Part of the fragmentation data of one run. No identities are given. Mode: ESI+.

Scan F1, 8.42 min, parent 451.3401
```text
93.0740[849]
95.0517[756]
109.1032[554]
119.0853[554]
133.1034[941]
163.1501[682]
167.1397[738]
173.0739[590]
177.1266[646]
193.0859[664]
195.0988[720]
203.1295[627]
205.1611[572]
215.1491[756]
235.1283[682]
269.2183[664]
274.8908[572]
295.0788[701]
366.1648[572]
405.2973[1033]
449.2545[812]
451.3397[9999]
```

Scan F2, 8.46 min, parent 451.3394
```text
81.0713[606]
95.0825[493]
97.0267[625]
101.0696[587]
109.1032[625]
111.0461[928]
123.0838[890]
133.1060[644]
135.1202[493]
161.0853[814]
175.0791[568]
179.1384[625]
197.0926[625]
230.9967[644]
269.2280[606]
327.2168[625]
335.1824[435]
337.2024[493]
370.2881[587]
405.3090[511]
406.2981[814]
451.3376[9999]
```

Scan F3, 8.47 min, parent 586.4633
```text
81.0749[5605]
97.1052[4834]
121.0661[4724]
125.0951[5053]
135.1190[4943]
149.0991[4394]
161.1417[4614]
167.1098[5385]
173.1346[4943]
183.0995[4943]
191.1025[4834]
195.1018[5053]
251.1711[5825]
263.1631[8241]
277.1825[8241]
293.1776[6484]
307.1883[9999]
319.1902[5165]
333.1657[5712]
347.2556[7363]
377.2914[4504]
411.3688[5273]
```

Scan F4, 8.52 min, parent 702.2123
```text
167.0553[1505]
189.1136[1300]
223.0646[4672]
224.0651[1398]
225.0438[2375]
227.1282[1661]
281.0525[2160]
285.0098[2756]
297.0813[1505]
299.0625[5473]
303.0192[1877]
341.0140[1515]
355.0697[9999]
356.0688[4702]
357.0697[2863]
359.0299[4204]
360.0310[1593]
371.1013[3352]
372.1013[1417]
373.0790[1827]
429.0869[1349]
699.4793[1476]
```

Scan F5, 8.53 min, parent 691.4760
```text
95.0881[457]
125.0948[508]
189.1151[479]
209.1174[668]
211.0945[421]
219.0959[392]
227.1299[937]
265.1062[479]
361.2354[465]
393.2267[421]
416.2255[385]
435.2352[1692]
447.3453[428]
469.3523[530]
483.3703[421]
491.3390[457]
503.3688[980]
504.3792[516]
505.3512[2171]
688.4221[450]
689.4667[2374]
691.4753[9999]
```

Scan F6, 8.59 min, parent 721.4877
```text
123.0821[1470]
149.0964[935]
151.1129[1069]
153.0939[1145]
183.1042[1317]
211.0966[1470]
221.1166[1011]
227.1284[992]
233.1585[1106]
249.1043[992]
267.1587[992]
291.1272[935]
333.1730[1011]
361.2382[1106]
413.2722[1260]
435.2316[992]
437.2099[1603]
512.3977[1126]
533.3839[3379]
718.4980[2900]
719.5046[7787]
721.4882[9999]
```

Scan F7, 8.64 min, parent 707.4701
```text
149.0938[915]
175.0962[632]
209.1134[599]
211.0966[599]
225.1102[1329]
227.1293[599]
239.1256[1111]
240.1269[676]
420.2467[741]
421.2493[980]
451.2311[1949]
491.3343[839]
492.3363[697]
497.3880[893]
505.3461[1045]
506.3560[741]
519.3649[1579]
533.3837[621]
703.5072[599]
704.5085[2102]
705.4910[4902]
707.4719[9999]
```

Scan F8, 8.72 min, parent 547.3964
```text
83.0937[870]
95.0866[1384]
96.0932[759]
97.0992[960]
109.0657[1161]
125.0610[714]
127.0801[759]
136.0790[759]
159.1153[714]
163.0769[1697]
164.0797[714]
165.0878[737]
206.2006[870]
251.1205[982]
262.1485[737]
265.1414[1005]
277.1239[737]
369.3399[714]
428.3333[737]
443.3369[781]
545.3788[737]
547.3939[9999]
```

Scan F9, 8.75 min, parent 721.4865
```text
125.0987[301]
189.1116[336]
209.0815[471]
211.0949[360]
217.1452[328]
227.1260[475]
239.1278[997]
240.1309[324]
463.2306[305]
463.2666[427]
465.2472[1147]
466.2446[542]
483.3672[328]
485.3809[332]
505.3486[1202]
506.3462[482]
511.4029[305]
533.3781[1242]
534.3845[360]
718.4955[763]
719.4763[2018]
721.4863[9999]
```

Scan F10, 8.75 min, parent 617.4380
```text
111.0841[256]
123.0847[227]
124.0906[183]
167.1074[224]
277.1672[191]
315.1569[374]
331.1528[780]
331.1890[203]
333.1670[2885]
334.1701[768]
335.1828[524]
337.2815[199]
359.1851[423]
361.1973[792]
362.2026[191]
363.2134[358]
395.3665[187]
405.3314[289]
540.0122[187]
573.4081[252]
615.4238[870]
617.4376[9999]
```

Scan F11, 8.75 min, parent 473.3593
```text
95.0886[1267]
98.0849[760]
109.1074[1014]
111.0845[691]
121.0955[806]
122.1079[760]
123.0786[668]
123.1068[691]
141.0925[645]
149.1193[853]
175.1160[714]
181.0822[737]
189.1314[784]
191.1050[3178]
193.1234[806]
215.1579[714]
354.3121[691]
387.2081[784]
393.3452[530]
471.3362[1221]
473.3601[9999]
```

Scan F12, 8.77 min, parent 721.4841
```text
121.1085[245]
125.0974[308]
211.0960[348]
217.1454[322]
227.1286[637]
239.1268[915]
240.1256[395]
349.2012[234]
363.2144[271]
409.2222[267]
435.2338[289]
465.2472[1051]
466.2473[242]
505.3529[1117]
507.3542[326]
511.4070[275]
533.3809[1490]
534.3849[403]
677.4593[311]
718.4926[513]
719.5074[1402]
721.4852[9999]
```

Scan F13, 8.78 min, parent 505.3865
```text
121.0275[443]
121.0998[487]
123.1165[502]
145.1041[517]
219.2135[443]
221.1609[443]
262.2420[487]
399.1205[473]
502.3894[753]
503.2905[428]
503.3971[310]
505.3850[9999]
```

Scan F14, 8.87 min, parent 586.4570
```text
107.0891[438]
122.0923[460]
124.0881[504]
183.1702[427]
277.1383[504]
301.1403[460]
301.1764[482]
302.1389[416]
303.1628[504]
311.1437[438]
313.2725[427]
315.1592[493]
317.1705[9999]
317.2397[493]
318.1765[2169]
319.1797[493]
331.1870[843]
380.2600[438]
397.3443[1227]
398.3535[460]
411.3618[1850]
526.8494[460]
```

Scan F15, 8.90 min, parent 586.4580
```text
83.0866[572]
164.0799[486]
181.0902[464]
212.1597[486]
229.1120[497]
263.1630[540]
301.1403[5034]
302.1426[1317]
303.1588[950]
305.1742[691]
317.1710[1858]
318.1772[875]
319.1838[561]
327.1942[497]
329.2099[453]
331.1969[572]
347.2183[842]
397.3465[2074]
398.3493[1134]
411.3629[9999]
412.3666[3586]
413.3734[1350]
```

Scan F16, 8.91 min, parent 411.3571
```text
95.0874[1127]
107.0516[1670]
107.0836[664]
120.0917[664]
123.0788[724]
128.0428[664]
133.1021[704]
135.1167[624]
145.0978[785]
164.1513[825]
171.0786[664]
177.1643[664]
185.1381[644]
213.1647[644]
235.2414[845]
243.1721[1207]
257.1908[1670]
273.2392[664]
281.1333[624]
393.1400[664]
394.3611[965]
411.3617[9999]
```

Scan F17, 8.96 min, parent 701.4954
```text
97.0639[685]
167.1139[843]
207.1310[752]
227.1279[876]
261.1452[2044]
275.1640[696]
317.1763[843]
341.3025[752]
361.2326[1472]
415.2059[1146]
417.2259[5605]
418.2249[887]
445.2606[876]
446.2488[674]
447.2735[1078]
449.2865[1686]
545.4136[685]
587.4272[652]
698.4776[1449]
698.9829[685]
699.4835[2741]
701.4960[9999]
```

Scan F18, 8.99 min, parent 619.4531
```text
183.1067[727]
189.1094[652]
193.1212[540]
209.0851[563]
263.1628[1808]
321.1708[547]
333.2000[600]
351.9580[645]
361.2331[1605]
363.2148[1605]
364.2201[547]
395.3600[1035]
413.9765[698]
455.9889[757]
475.9911[1073]
477.9869[1500]
540.0067[2910]
541.0063[682]
558.0186[975]
616.4607[547]
617.4379[9999]
619.4528[8617]
```

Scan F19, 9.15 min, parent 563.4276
```text
105.0746[296]
109.1032[240]
133.1057[219]
137.1334[247]
141.1313[261]
151.0760[212]
151.1152[219]
211.0792[310]
253.1001[219]
278.1860[233]
282.2787[395]
305.1419[289]
307.1955[219]
310.3054[303]
476.4465[268]
517.3884[310]
560.3161[282]
560.4046[219]
560.4374[318]
561.3403[374]
561.4144[473]
563.4281[9999]
```

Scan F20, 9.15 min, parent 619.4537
```text
121.0994[1557]
145.1004[1510]
147.1135[1144]
159.1125[1160]
211.0958[2925]
263.1637[1686]
291.9450[1081]
307.1885[1940]
317.1710[986]
332.9400[1049]
333.2054[1621]
351.9594[1240]
361.2373[1001]
363.2112[2114]
395.3669[3720]
396.3718[1717]
455.9892[1224]
477.9899[3069]
540.0043[5546]
558.0219[2003]
617.4717[1987]
619.4561[9999]
```

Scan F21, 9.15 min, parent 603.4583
```text
103.0775[536]
175.1124[583]
207.1426[464]
213.0773[440]
239.2504[428]
289.1532[785]
291.1206[464]
293.1524[476]
314.2747[571]
317.1408[524]
317.1708[774]
319.1882[9999]
320.1935[2524]
345.2051[726]
347.2094[488]
348.2288[774]
395.3657[512]
411.3584[666]
499.3982[428]
601.4368[1500]
601.5231[893]
603.4576[4475]
```

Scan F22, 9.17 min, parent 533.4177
```text
95.0860[332]
105.0694[477]
110.1082[506]
111.1114[462]
121.0880[462]
137.0962[520]
142.0935[448]
179.1100[448]
183.0573[549]
221.1599[448]
225.0699[477]
233.0627[434]
249.1446[347]
260.1536[462]
275.1784[477]
311.1440[303]
384.0759[434]
405.2957[491]
517.4580[462]
530.3758[506]
533.4158[9999]
```

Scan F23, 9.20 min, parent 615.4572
```text
125.0962[774]
151.1091[1305]
161.0938[734]
201.1464[924]
233.1205[652]
277.1797[666]
305.1743[992]
313.2688[652]
315.1604[774]
317.1743[9999]
318.1786[1209]
331.1908[720]
333.2036[1835]
357.2072[829]
361.2340[2323]
362.2359[693]
375.2444[611]
395.3667[1250]
396.3783[611]
411.3611[1671]
415.2830[720]
615.4610[2174]
```

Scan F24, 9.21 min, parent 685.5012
```text
151.1110[1540]
167.1089[1833]
207.1006[1443]
207.1389[1492]
277.1826[1907]
317.1743[2274]
317.2119[1614]
347.2134[1736]
361.2317[4572]
362.2570[1565]
375.2143[1443]
399.2156[2077]
400.2149[2004]
401.2276[9999]
402.2329[2690]
403.2444[3447]
429.2599[3423]
431.2765[2323]
433.2924[1467]
527.4090[1736]
683.4886[3105]
685.4985[6747]
```

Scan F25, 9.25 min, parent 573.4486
```text
101.0696[796]
123.0780[840]
135.0831[774]
140.0380[907]
153.1243[907]
198.0808[796]
201.0601[774]
259.1330[818]
261.0182[796]
261.1468[9999]
262.1503[2102]
267.1539[1017]
275.1575[1792]
283.1469[973]
289.1783[4336]
290.1884[1283]
291.1871[929]
355.2536[796]
383.3383[863]
411.3605[1261]
571.4299[885]
573.4444[5024]
```

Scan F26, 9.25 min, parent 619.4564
```text
109.0661[437]
189.1122[403]
209.0846[403]
231.1357[605]
283.2650[538]
289.9514[554]
305.1703[428]
307.1865[3537]
308.1896[1185]
318.1819[496]
319.1815[781]
333.1984[513]
351.9568[538]
361.2387[538]
413.9742[487]
415.9731[554]
455.9850[908]
477.9912[1101]
540.0096[1546]
558.0198[790]
617.4754[1999]
619.4549[9999]
```

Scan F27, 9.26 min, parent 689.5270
```text
249.1098[1199]
261.1474[1588]
303.1550[1115]
305.1750[895]
319.1900[1131]
347.2217[1689]
375.2127[1605]
377.2304[4865]
379.2155[1098]
401.2327[2805]
402.2326[2179]
403.2416[1504]
405.2256[946]
431.2791[2381]
433.2891[2381]
573.4475[1334]
629.4759[895]
686.5014[3056]
687.4106[1368]
687.4891[3698]
687.5001[3564]
689.5224[9999]
```

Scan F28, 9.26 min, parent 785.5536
```text
87.0462[1516]
133.0950[926]
135.1164[947]
151.1159[1053]
163.1170[1389]
175.1107[989]
227.1290[1348]
233.0747[969]
283.1570[1011]
319.2249[1095]
373.1986[1011]
499.2725[1557]
501.2788[4548]
502.2888[2252]
503.2951[2126]
504.2994[1473]
531.3314[1389]
533.3381[1473]
783.4482[989]
783.5351[5746]
783.6345[989]
785.5526[9999]
```

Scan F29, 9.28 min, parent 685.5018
```text
133.1052[630]
149.1315[767]
167.1080[704]
191.0671[742]
233.1538[618]
249.1118[630]
307.1499[692]
317.1721[803]
347.2118[816]
359.2133[618]
361.2384[976]
375.2047[989]
377.2399[853]
399.2139[1149]
401.2297[9999]
402.2358[3176]
403.2437[1088]
429.2565[729]
431.2756[2496]
432.2802[1656]
683.4832[2459]
685.5009[5922]
```

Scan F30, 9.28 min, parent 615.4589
```text
109.1027[393]
111.0821[401]
124.0654[312]
125.0959[542]
151.1132[556]
161.1241[319]
301.1451[786]
303.1492[423]
307.1880[882]
313.1601[549]
317.1728[9999]
318.1761[1565]
329.2122[319]
331.1846[371]
335.1792[423]
343.2498[386]
344.2426[319]
347.2140[423]
361.2332[690]
455.3766[341]
613.4448[727]
615.4613[2107]
```

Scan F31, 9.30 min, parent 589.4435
```text
97.1051[204]
123.0788[204]
134.1092[168]
147.1172[260]
148.8250[179]
211.1252[168]
217.1604[168]
219.0897[199]
245.1385[179]
247.0942[179]
275.1282[225]
277.1413[567]
279.1572[276]
287.1618[301]
303.1925[260]
305.1768[352]
331.2211[189]
347.2173[235]
365.3229[189]
587.4266[403]
587.5414[184]
589.4411[9999]
```

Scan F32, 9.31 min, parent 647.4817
```text
80.9386[406]
117.0911[520]
119.0850[388]
127.1115[388]
194.1207[520]
219.1015[369]
237.1113[425]
241.0833[548]
263.1613[908]
317.1754[501]
347.2198[614]
361.1940[624]
361.2358[643]
363.2133[3222]
364.2193[416]
389.2423[501]
391.2147[775]
467.3054[388]
545.3676[416]
589.4272[473]
644.4549[746]
645.4695[9999]
```

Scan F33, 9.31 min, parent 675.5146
```text
105.0683[1005]
147.0786[1323]
195.0986[1177]
249.1070[1225]
283.2624[3357]
307.2563[1152]
319.1786[1225]
343.2403[1005]
345.2022[1299]
361.2336[5908]
362.2319[1495]
363.2134[2451]
375.2119[1396]
377.2292[4191]
389.2300[2230]
391.2462[9189]
392.2462[3872]
393.2550[1054]
672.4822[2181]
673.5069[9438]
673.9250[1348]
675.5099[9999]
```

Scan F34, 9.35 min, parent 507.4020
```text
145.0977[835]
147.1224[658]
154.9730[987]
175.1080[911]
175.1476[785]
193.1062[709]
203.1437[810]
237.1940[861]
243.0851[835]
265.1336[785]
291.0797[886]
304.1858[886]
342.1235[962]
418.3115[759]
461.3651[1721]
469.3802[785]
487.3086[734]
492.5636[1089]
505.3002[633]
507.4010[9999]
```

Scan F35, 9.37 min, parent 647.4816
```text
117.0911[1697]
173.1320[1131]
205.1924[1439]
225.1101[1337]
233.1788[1568]
263.1632[1825]
313.2022[1157]
333.1671[1902]
335.1848[1105]
347.2214[1748]
361.2032[3137]
361.2350[8149]
362.2379[2649]
363.2159[5400]
364.2154[1671]
389.2351[2494]
471.3956[1260]
506.2525[1594]
623.4179[1234]
644.4871[1080]
645.4852[9125]
647.4855[9999]
```

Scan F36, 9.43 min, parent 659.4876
```text
149.0991[971]
222.2316[971]
249.1119[927]
263.1606[1081]
309.2768[1501]
317.1679[1699]
319.1868[1126]
345.2039[3974]
347.2181[2119]
361.2377[2517]
375.2106[1368]
375.2536[2340]
376.2591[1324]
377.2271[1037]
402.2342[1170]
403.2414[1059]
443.3559[971]
533.4269[927]
625.4884[1103]
656.4935[1192]
657.4948[3686]
659.4830[9999]
```

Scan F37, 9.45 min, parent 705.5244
```text
101.0732[1521]
131.0893[710]
227.2033[810]
239.1639[826]
273.2129[710]
295.1532[710]
309.1695[777]
309.2798[2959]
310.2820[1405]
347.2197[1784]
362.2315[744]
377.2294[892]
389.2510[727]
391.2089[727]
391.2422[926]
393.2195[1107]
411.3622[909]
447.2733[2148]
475.3430[843]
702.4951[1670]
703.5139[9569]
705.5248[9999]
```

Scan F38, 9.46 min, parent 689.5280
```text
107.0886[2009]
124.0921[1283]
141.0886[1549]
197.0814[1452]
209.0759[1573]
279.1620[1501]
359.2163[1549]
361.2367[2445]
375.2165[2663]
377.2307[4721]
378.2416[2058]
389.2306[1332]
391.2417[1258]
401.2276[2807]
402.2322[2905]
403.2470[3462]
404.2486[1428]
431.2716[4262]
686.4486[1332]
686.5092[2639]
687.5170[8886]
689.5244[9999]
```

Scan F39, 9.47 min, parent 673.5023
```text
93.0778[1007]
123.0448[1190]
149.0957[1305]
227.1312[1167]
263.1588[1327]
283.2629[1991]
303.2245[1167]
333.1714[1167]
335.1808[1053]
347.2194[1831]
359.2188[1418]
361.1984[2632]
361.2360[2793]
362.2365[1167]
386.2390[1305]
387.2180[1831]
389.2311[3935]
391.2460[1144]
403.2258[1053]
415.2739[1418]
671.4871[2402]
673.5018[9999]
```

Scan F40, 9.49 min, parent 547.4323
```text
79.0507[300]
87.9739[282]
101.0716[609]
107.0887[388]
109.1006[300]
123.0449[362]
125.0945[327]
145.1074[353]
149.1363[318]
179.0623[335]
209.1278[397]
217.0944[291]
263.1628[9999]
264.1658[1421]
273.7464[291]
281.1730[344]
282.1809[300]
291.2736[318]
298.3413[583]
544.4108[291]
545.4072[468]
547.4340[1598]
```

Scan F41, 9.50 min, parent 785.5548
```text
115.1120[880]
123.0405[727]
175.1100[998]
179.0673[694]
180.1161[1218]
183.1192[795]
231.1979[1167]
235.1660[694]
285.1342[710]
293.1789[829]
401.2324[745]
474.2668[897]
485.2930[1133]
501.2835[3332]
501.3864[778]
533.3231[745]
645.4528[981]
768.2996[727]
782.5162[947]
782.6094[1133]
783.5533[3435]
785.5521[9999]
```

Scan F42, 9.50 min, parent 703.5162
```text
163.1094[1289]
179.1019[1289]
309.2772[4892]
310.2783[1289]
347.2195[2912]
348.2189[1337]
361.2343[1360]
362.2331[1719]
389.2270[1384]
391.2019[1265]
402.2320[1647]
417.2260[1575]
417.2666[2101]
418.2594[2243]
419.2338[1312]
432.2936[1193]
445.2551[1551]
447.2766[4296]
700.5110[2386]
701.5063[4606]
701.5623[4318]
703.5153[9999]
```

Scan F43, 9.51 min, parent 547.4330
```text
217.1203[247]
263.1629[9999]
264.1665[2131]
281.1741[235]
547.4319[2077]
```

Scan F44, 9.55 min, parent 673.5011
```text
99.0852[865]
171.1084[767]
227.1299[1174]
233.1143[865]
267.1336[750]
283.2611[1142]
333.1709[2397]
345.2047[995]
347.2189[1338]
361.2018[962]
361.2335[2512]
362.2395[914]
363.2109[1794]
386.0529[718]
386.2372[1451]
387.2144[2071]
389.2297[2544]
390.2332[750]
670.4449[1125]
670.5207[1272]
671.5097[2381]
673.4993[9999]
```

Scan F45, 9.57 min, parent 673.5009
```text
283.2628[888]
323.1472[643]
333.1674[2254]
334.1693[619]
345.2371[818]
347.1785[584]
347.2332[619]
359.1227[537]
359.2214[666]
361.2349[1858]
363.2162[1110]
364.2085[643]
385.2357[795]
386.2375[549]
387.2148[631]
389.2311[2336]
390.2256[1133]
415.2932[677]
444.3609[677]
670.5143[736]
671.5001[1472]
673.5002[9999]
```

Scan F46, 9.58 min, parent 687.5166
```text
175.1318[1352]
179.1072[2107]
189.1095[1383]
309.1751[1383]
319.2090[1478]
345.2068[1415]
347.2197[2956]
359.2231[2737]
361.2381[1666]
375.2134[2737]
377.2310[8236]
378.2318[2358]
401.2294[2737]
403.2438[5693]
404.2494[1792]
429.2574[1446]
431.2737[2798]
432.2786[1792]
685.4371[6445]
685.5015[5253]
685.6142[1415]
687.5139[9999]
```

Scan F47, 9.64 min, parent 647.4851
```text
95.0885[757]
245.1507[738]
249.1109[776]
259.1776[682]
295.1401[663]
317.1754[1780]
318.1752[1988]
325.1628[947]
333.2030[1421]
336.2697[682]
359.2192[1023]
361.1981[890]
361.2344[4033]
363.2126[3315]
364.2185[890]
449.3531[682]
612.4509[757]
644.4877[1553]
645.3830[947]
645.4857[2671]
645.4992[2329]
647.4846[9999]
```

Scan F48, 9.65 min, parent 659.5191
```text
147.1101[998]
233.1702[975]
309.2793[2668]
317.1745[1903]
319.1851[1996]
345.2004[2807]
345.2398[1021]
346.2096[1276]
347.2209[9999]
348.2214[1577]
359.2169[2112]
361.2305[2297]
363.2152[1137]
373.2001[1252]
373.2369[1507]
375.2540[1461]
393.3650[975]
399.3158[1091]
439.1957[951]
591.4666[1091]
657.5008[3342]
657.5914[975]
```

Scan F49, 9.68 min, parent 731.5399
```text
249.1019[937]
331.1806[854]
333.1916[1000]
335.2200[896]
345.2036[1021]
345.2354[833]
347.2184[1146]
348.2246[896]
361.2359[937]
391.2155[1354]
417.2228[4250]
431.2815[1750]
445.2594[1250]
445.2961[1645]
447.2734[3772]
448.2746[958]
456.3782[979]
657.4968[833]
715.6626[1104]
728.5343[1521]
729.5292[7333]
731.5395[9999]
```

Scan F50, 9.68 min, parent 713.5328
```text
87.0406[691]
107.0871[599]
125.0855[599]
127.1138[876]
164.1207[599]
165.0911[691]
255.1681[584]
345.2395[768]
349.2017[799]
399.2141[1705]
401.2304[9999]
402.2333[2505]
415.2839[707]
417.2545[691]
427.2511[922]
429.2646[1521]
430.2628[968]
431.2765[2780]
432.2746[645]
433.2937[1752]
711.5194[1383]
713.5331[4978]
```

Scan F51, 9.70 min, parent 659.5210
```text
87.0463[905]
185.1352[845]
249.1100[1328]
280.1227[865]
309.2787[3642]
310.2758[845]
317.1696[1046]
319.1872[1147]
321.1705[1489]
345.2060[1147]
347.1830[945]
347.2187[9999]
348.2230[1770]
359.2154[905]
360.2280[925]
361.2354[7743]
362.2397[1770]
363.2205[1247]
385.2595[986]
403.2363[1207]
657.5044[1952]
659.5194[4567]
```

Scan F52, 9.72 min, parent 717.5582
```text
159.1203[1153]
161.1394[1226]
261.1449[2115]
279.1537[1153]
317.1872[1394]
319.1852[2403]
320.1854[1178]
347.2202[1971]
387.2487[1490]
401.2337[1418]
402.2315[2091]
403.2396[1322]
405.2608[1346]
429.2607[1515]
431.2762[5048]
432.2797[2019]
433.2932[9999]
434.2948[2212]
459.3138[1178]
714.5310[2403]
715.5446[8651]
717.5588[9687]
```

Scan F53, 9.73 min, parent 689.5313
```text
151.1104[861]
249.1447[893]
255.2327[1136]
319.1904[1152]
347.2160[974]
361.2368[1461]
375.2151[2322]
377.2273[3393]
378.2346[893]
379.2168[958]
403.2430[1948]
431.2766[7729]
432.2796[2077]
433.2848[1006]
631.4622[1590]
686.4482[1770]
686.5079[909]
686.7195[861]
686.8019[1283]
687.1312[1688]
687.5154[8407]
689.5288[9999]
```

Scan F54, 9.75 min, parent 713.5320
```text
177.1297[376]
181.0857[302]
183.1029[346]
193.1205[383]
209.1170[346]
209.1514[420]
317.1718[317]
326.2196[346]
361.2329[553]
362.2429[354]
377.2292[324]
399.2127[449]
401.1649[449]
401.2301[9999]
402.2303[1960]
403.2368[391]
411.3646[317]
429.2630[678]
430.2614[575]
431.2775[2092]
711.5191[1305]
713.5318[4177]
```

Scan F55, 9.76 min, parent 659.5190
```text
125.1011[1010]
147.1149[1540]
149.0997[1363]
178.1330[1010]
277.1822[1363]
283.2573[1035]
309.2771[2450]
310.2841[2046]
317.1746[3056]
318.1751[1490]
319.1795[1161]
345.2062[1187]
347.2197[4748]
359.2278[1490]
361.2344[9999]
362.2368[3332]
363.2097[1161]
363.2432[1338]
373.2265[1742]
374.2324[1010]
657.5024[3435]
659.5211[5986]
```

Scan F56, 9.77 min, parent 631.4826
```text
95.0889[761]
101.0275[719]
121.0985[803]
123.0426[761]
149.0584[719]
233.0767[3911]
253.1380[825]
277.1405[761]
284.2685[740]
317.1718[1522]
318.1773[888]
319.1860[825]
345.2404[6576]
346.2421[2368]
347.2181[9999]
348.2224[2558]
349.2050[761]
377.2467[719]
413.3449[761]
561.4625[1395]
629.4999[2790]
631.4838[4440]
```

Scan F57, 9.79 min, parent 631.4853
```text
81.0623[363]
143.0802[373]
153.0834[420]
233.0769[1194]
255.1300[420]
293.1711[525]
305.1725[516]
307.1907[353]
317.1672[659]
319.1859[716]
327.2893[468]
345.2407[1003]
347.1656[478]
347.2189[9999]
348.2240[2082]
349.2267[583]
421.3596[353]
629.0743[640]
629.4797[1041]
629.5535[583]
629.9287[420]
631.4877[3640]
```

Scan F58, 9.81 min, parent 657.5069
```text
183.1156[433]
193.0957[490]
255.1215[524]
262.1520[706]
295.1611[456]
309.2809[763]
310.2770[604]
317.1732[9999]
318.1760[2220]
319.1840[718]
320.1826[547]
345.2035[1025]
347.2207[1788]
348.2303[478]
359.2198[1059]
361.2361[2688]
362.2362[649]
371.2131[410]
373.2338[1036]
397.3645[410]
655.4943[1025]
657.5065[3383]
```

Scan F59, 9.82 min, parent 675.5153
```text
91.0584[911]
121.1065[813]
159.0806[837]
217.1064[837]
227.1930[1010]
255.0206[887]
283.2656[837]
347.2199[1428]
360.2294[1626]
361.2032[1182]
361.2352[2734]
363.2119[3645]
364.2175[1723]
377.2366[862]
389.1906[837]
389.2294[1330]
399.2702[911]
602.4506[936]
672.4856[1158]
672.5578[1994]
673.5047[3964]
675.5127[9999]
```

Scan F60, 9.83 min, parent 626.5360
```text
93.0734[1493]
96.0562[1393]
105.0673[1517]
107.0877[1244]
113.0595[1294]
121.0639[1393]
123.0818[2561]
123.1200[1467]
124.0876[1393]
145.1052[1542]
151.1117[5424]
152.1173[2263]
159.1174[1841]
179.1086[2140]
225.1661[1467]
226.1676[1294]
261.1852[2363]
329.2085[1841]
347.2169[1666]
411.3619[9999]
412.3625[4775]
624.0219[1567]
```

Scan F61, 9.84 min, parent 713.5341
```text
147.1174[413]
159.0705[310]
169.0996[366]
175.1134[421]
177.1352[334]
199.1521[373]
207.1398[334]
235.0940[397]
297.1815[358]
375.2044[358]
399.2173[540]
401.2309[9999]
402.2325[2329]
403.2359[1494]
429.2634[517]
431.2759[1399]
432.2776[636]
587.4704[548]
649.4816[453]
711.5165[867]
711.6382[342]
713.5328[6078]
```

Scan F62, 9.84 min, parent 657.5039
```text
152.1132[595]
171.1203[690]
179.1046[524]
249.1425[607]
277.1375[774]
283.2654[798]
315.1590[833]
317.1729[9999]
318.1759[2856]
319.1766[726]
343.2371[666]
345.2043[1190]
347.2206[2452]
359.2170[655]
361.2362[1916]
362.2378[845]
373.2340[869]
375.2492[571]
654.5356[571]
655.4887[785]
655.5269[917]
657.5049[2558]
```

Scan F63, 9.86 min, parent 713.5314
```text
123.0825[309]
135.1067[280]
135.1211[327]
139.0759[309]
207.1378[327]
217.1261[245]
223.0933[309]
223.1439[251]
345.2137[292]
399.2227[309]
401.1565[350]
401.2298[9999]
402.2350[2268]
403.2425[822]
429.2591[612]
429.3002[292]
431.2773[1020]
432.2776[362]
587.4610[280]
645.4669[292]
711.5196[688]
713.5339[4792]
```

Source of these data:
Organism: Homo sapiens
Instrument: maXis
Material: face skin swab
Clinical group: transplant recipients, chronic illness
Treatment: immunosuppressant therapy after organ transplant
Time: clinic visit
Extract: methanol 100%
Side: Left
Method: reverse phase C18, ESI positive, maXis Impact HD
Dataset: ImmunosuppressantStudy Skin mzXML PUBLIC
